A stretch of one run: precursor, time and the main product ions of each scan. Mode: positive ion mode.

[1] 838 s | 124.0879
strong (>30%): 124.088
weak (<5%): 83.062

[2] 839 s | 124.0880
strong (>30%): 124.087
weak (<5%): 107.062

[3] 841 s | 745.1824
strong (>30%): 745.179
medium (5-30%): 743.527 743.218 737.504 679.483 603.544 305.874 184.075 157.100 132.102
weak (<5%): 743.375 743.168 741.571 741.516 678.333 563.373 467.310 447.293 421.958 409.770 383.259 382.275 331.230 185.996 117.093

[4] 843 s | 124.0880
strong (>30%): 124.088
medium (5-30%): 124.041 123.093
weak (<5%): 123.048

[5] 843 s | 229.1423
strong (>30%): 229.140
medium (5-30%): 181.978 163.969 162.976 149.070 147.089 141.983 121.087
weak (<5%): 186.960

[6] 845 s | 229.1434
strong (>30%): 229.144
medium (5-30%): 189.119 186.981 146.953

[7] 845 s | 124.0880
strong (>30%): 124.088
medium (5-30%): 124.039 123.094
weak (<5%): 123.068

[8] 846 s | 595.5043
strong (>30%): 595.504 576.570 282.281 264.272
medium (5-30%): 593.493 592.552 577.564 575.543 558.367 328.283 311.287 310.322 295.271 283.288 265.272 264.222 237.258
weak (<5%): 578.553 562.311 529.494 459.893 429.368 309.279 294.306 292.292 254.253 252.270 252.240 236.246 233.232 165.164 163.144 135.116 131.088 117.096 95.090

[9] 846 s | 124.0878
strong (>30%): 124.088
medium (5-30%): 124.039 123.092
weak (<5%): 123.062

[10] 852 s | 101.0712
strong (>30%): 101.071
medium (5-30%): 100.072

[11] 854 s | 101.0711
strong (>30%): 101.073
medium (5-30%): 101.012 100.894 100.079

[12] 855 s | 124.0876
strong (>30%): 124.088
weak (<5%): 83.052

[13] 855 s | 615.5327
strong (>30%): 615.529
medium (5-30%): 613.525 613.483 612.509 570.496 569.500 551.338 524.452 417.384 375.323 359.278 349.305 336.299 317.246 293.192 289.247 285.219 264.279 261.193 259.193 247.203 227.142 197.131 189.167 187.114 180.198 149.130 145.102 121.101 107.086 95.084 81.077
weak (<5%): 574.516 187.150 137.130 123.115

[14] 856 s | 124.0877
strong (>30%): 124.087
medium (5-30%): 124.040 123.970 123.093

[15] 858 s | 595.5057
strong (>30%): 595.504
medium (5-30%): 593.495 575.548 551.971 531.510 399.313 264.266
weak (<5%): 592.522 592.363 577.572 576.575 574.514 557.519 547.497 510.565 505.700 502.453 501.491 328.321 283.271 282.276 265.208 264.045 252.270

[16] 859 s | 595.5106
strong (>30%): 595.504
medium (5-30%): 592.591 577.572 576.577 283.283 264.269 121.110
weak (<5%): 593.501 592.482 580.352 579.522 577.499 576.497 558.554 556.519 548.510 546.569 534.306 503.464 488.928 405.406 363.312 358.235 343.221 328.348 313.274 292.301 282.279 270.314 265.274 264.219 255.291 253.279 252.268 155.176 99.080

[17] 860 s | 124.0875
strong (>30%): 124.087
medium (5-30%): 124.043 123.091

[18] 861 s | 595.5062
strong (>30%): 595.507
medium (5-30%): 593.520 576.584 529.412 329.332 312.333 264.269 133.099 83.876
weak (<5%): 591.495 577.568 575.527 558.582 548.502 533.538 532.462 532.376 531.513 518.925 479.436 388.359 353.131 350.277 327.130 325.370 282.283 280.300 268.304 211.216 201.149 163.143 155.141 149.130 137.135 121.100 81.066

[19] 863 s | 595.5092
strong (>30%): 595.503
medium (5-30%): 593.489 579.548 576.581 576.473 575.552 297.286 293.300 292.298 282.279 266.288 264.270 262.263 252.268 251.237 206.148 197.252 194.198 149.133 121.103
weak (<5%): 593.555 593.305 592.233 574.538 559.550 553.481 501.464 492.443 451.300 436.492 338.341 273.255 155.089 125.137 122.937

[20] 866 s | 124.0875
strong (>30%): 124.088
weak (<5%): 83.060

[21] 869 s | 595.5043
strong (>30%): 595.509
medium (5-30%): 593.482 576.569 576.538 547.507 328.323 264.270 252.266 111.119
weak (<5%): 578.342 575.338 574.529 532.228 531.800 531.567 503.494 483.463 461.417 427.406 359.335 343.336 321.282 311.311 310.991 310.304 306.309 300.299 293.294 291.271 265.261 253.846 225.130 201.187 198.102 121.102 97.099

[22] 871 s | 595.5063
strong (>30%): 595.505
medium (5-30%): 576.553 328.329
weak (<5%): 593.658 593.596 593.538 593.490 592.378 591.402 577.610 577.552 561.521 558.560 553.490 549.386 548.445 529.486 503.473 483.366 453.436 419.434 327.318 323.253 295.300 287.838 265.260 264.269 252.267 244.214 174.150 109.098 101.076

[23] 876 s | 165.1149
strong (>30%): 165.113 124.089
medium (5-30%): 149.100 148.089 120.083 83.058

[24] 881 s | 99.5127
strong (>30%): 97.010
medium (5-30%): 98.008 88.005
weak (<5%): 89.009 83.995 78.997

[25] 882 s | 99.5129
strong (>30%): 97.009 88.005
medium (5-30%): 98.008 96.008 92.947 89.951 89.006 87.005 78.999 76.931
weak (<5%): 75.936

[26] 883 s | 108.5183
strong (>30%): 98.014 96.010 87.005
medium (5-30%): 106.016 105.994 105.015 104.037 101.011 100.013 97.011 95.032 77.998

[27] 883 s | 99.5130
strong (>30%): 97.010 88.005
medium (5-30%): 98.005 96.988 96.011 90.948 89.004 88.024 87.004 78.997

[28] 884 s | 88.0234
strong (>30%): 86.006 83.086 78.000

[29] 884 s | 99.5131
strong (>30%): 97.009 96.011 88.003 87.004
medium (5-30%): 89.002 77.996

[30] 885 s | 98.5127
strong (>30%): 97.010 96.010 88.005 87.004
medium (5-30%): 95.015 89.009 88.948

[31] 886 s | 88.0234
strong (>30%): 86.007 77.002

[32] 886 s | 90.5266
strong (>30%): 87.005
medium (5-30%): 88.024 88.006 87.081 79.018 79.001

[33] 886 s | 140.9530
strong (>30%): 140.953 126.972
medium (5-30%): 138.030 135.001 131.975 118.968 118.943 117.996 116.987 116.001 115.963 115.042 113.962 107.954 98.972 97.974 85.946
weak (<5%): 122.023 105.957

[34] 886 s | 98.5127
strong (>30%): 97.008 96.009 87.003
medium (5-30%): 95.028 90.949 88.951 88.008 77.999

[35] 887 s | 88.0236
strong (>30%): 86.010 84.014 77.999

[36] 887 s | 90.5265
strong (>30%): 87.005
medium (5-30%): 88.024 88.003 79.018 74.998

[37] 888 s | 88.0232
strong (>30%): 86.007 77.999
medium (5-30%): 82.981 77.002

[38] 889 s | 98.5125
strong (>30%): 96.010 87.004
medium (5-30%): 97.011 95.010 90.948 88.004 86.009 77.999
weak (<5%): 82.999

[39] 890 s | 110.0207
strong (>30%): 99.014 96.010 87.004
medium (5-30%): 108.019 98.014 86.007 77.998
weak (<5%): 110.021 105.013 99.948 95.013

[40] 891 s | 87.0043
strong (>30%): 84.015
medium (5-30%): 87.004 85.014 83.018

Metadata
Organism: Mus musculus
MS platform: maXis
Study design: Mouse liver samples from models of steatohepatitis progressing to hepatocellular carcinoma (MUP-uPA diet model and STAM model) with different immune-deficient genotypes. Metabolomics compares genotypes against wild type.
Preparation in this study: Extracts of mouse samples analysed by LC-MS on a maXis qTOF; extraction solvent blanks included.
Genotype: Cd8a knockout
Model: MUP-uPA
Study: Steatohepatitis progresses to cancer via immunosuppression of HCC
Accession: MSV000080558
